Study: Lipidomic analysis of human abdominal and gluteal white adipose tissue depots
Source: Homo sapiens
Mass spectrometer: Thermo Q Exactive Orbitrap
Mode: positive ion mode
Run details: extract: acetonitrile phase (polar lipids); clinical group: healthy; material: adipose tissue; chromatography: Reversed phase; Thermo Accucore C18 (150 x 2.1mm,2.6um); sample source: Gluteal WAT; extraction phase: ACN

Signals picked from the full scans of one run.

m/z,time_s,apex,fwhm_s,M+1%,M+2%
478.8450,342,7.3e4,229,-,-
490.3752,342,6.7e4,13,-,-
992.7469,345,3.4e5,24,57,-
352.2466,345,1.6e5,369,-,-
659.2888,345,1.4e5,16,-,-
688.5000,345,1.1e5,21,-,-
716.4738,345,8.6e4,59,-,-
860.5969,345,7.9e4,352,-,-
300.2175,345,7.3e4,320,-,-
521.8505,345,7.2e4,219,-,-
263.2375,345,7.0e4,254,-,-
507.1392,345,6.7e4,219,-,-
353.2687,345,5.6e4,21,-,-
259.1909,348,4.7e5,13,-,-
948.7210,348,4.1e5,19,60,-
402.3585,348,3.9e5,13,-,-
436.4002,348,2.6e5,16,-,-
783.5755,348,2.6e5,13,-,-
628.5526,348,1.1e5,371,-,-
767.3890,350,3.5e5,66,43,17
640.3944,350,2.5e5,285,32,-
460.3070,350,2.0e5,53,-,-
432.3327,350,1.0e5,32,-,-
252.1892,350,9.6e4,489,-,-
334.8763,350,5.7e4,141,-,-
513.4199,350,5.7e4,45,-,-
904.6949,353,5.1e5,26,58,-
510.3925,353,5.0e5,11,-,-
521.3779,353,4.5e5,11,-,-
498.3009,353,4.5e5,11,-,-
823.6043,353,3.5e5,11,43,-
412.3065,353,3.4e5,16,46,-
336.3264,353,1.9e5,8,-,-
493.3482,353,1.8e5,13,-,-
519.3606,353,1.8e5,16,-,-
448.3362,353,1.5e5,13,-,-
389.2548,353,1.3e5,328,-,-
584.3816,353,8.7e4,144,-,-
405.3011,353,8.2e4,32,-,-
390.3226,353,7.7e4,242,-,-
458.4212,355,3.4e5,13,-,-
829.6178,355,3.2e5,19,39,-
392.3740,355,1.9e5,13,-,-
375.3474,355,1.4e5,40,-,-
372.0667,355,6.6e4,230,-,-
860.6682,358,6.0e5,27,53,-
298.3109,358,2.2e5,13,-,-
824.6626,358,1.8e5,24,59,-
640.8959,358,1.6e5,366,-,-
497.2592,361,1.2e5,35,-,-
427.2825,361,8.4e4,29,-,-
490.3460,361,7.6e4,43,-,-
353.2692,361,5.8e4,150,-,-
816.6419,363,6.0e5,27,49,14
481.2852,363,3.9e5,56,33,-
478.1791,363,2.9e5,50,45,-
419.3321,363,1.4e5,13,-,-
427.5998,363,8.0e4,151,-,-
514.8776,363,6.1e4,32,-,-
732.3948,366,9.5e4,43,-,-
482.3780,366,5.8e4,45,-,-
385.2354,366,4.4e4,16,-,-
772.6158,369,5.9e5,32,49,-
553.8963,369,8.7e4,24,69,-
538.1461,372,1.2e5,29,-,-
499.3056,372,8.4e4,77,-,-
560.8735,372,6.7e4,176,-,-
395.2889,372,5.5e4,48,-,-
270.2150,372,5.1e4,32,-,-
285.2430,372,4.8e4,21,-,-
728.5897,374,5.8e5,21,40,-
831.5765,374,5.8e4,16,-,-
454.4630,377,1.0e5,27,-,-
375.8449,377,5.8e4,123,-,-
257.1370,377,5.5e4,48,-,-
317.1156,377,5.5e4,64,-,-
684.5637,380,5.4e5,24,39,-
707.5950,380,4.5e5,13,43,-
751.6210,380,3.1e5,21,49,-
727.4384,380,5.7e4,27,-,-
686.5221,382,3.0e5,11,-,-
747.3637,382,9.4e4,35,62,-
561.8662,382,5.8e4,45,-,-
457.2725,385,5.2e5,51,29,-
801.5538,385,4.6e5,11,63,-
829.5855,385,3.1e5,8,-,-
731.3892,385,2.8e5,45,-,-
948.6330,385,2.0e5,8,-,-
546.4380,385,6.4e4,19,-,-
301.9010,385,5.2e4,112,-,-
341.2694,385,4.8e4,29,-,-
425.3670,385,4.4e4,27,-,-
640.5371,388,5.4e5,16,37,-
438.3469,388,4.8e5,11,-,-
749.4000,388,2.2e5,27,46,-
726.4339,388,1.3e5,37,-,-
716.4022,390,5.5e5,13,63,-
711.4469,390,4.0e5,13,-,-
744.4448,390,3.7e5,35,49,-
694.4196,390,1.8e5,16,-,-
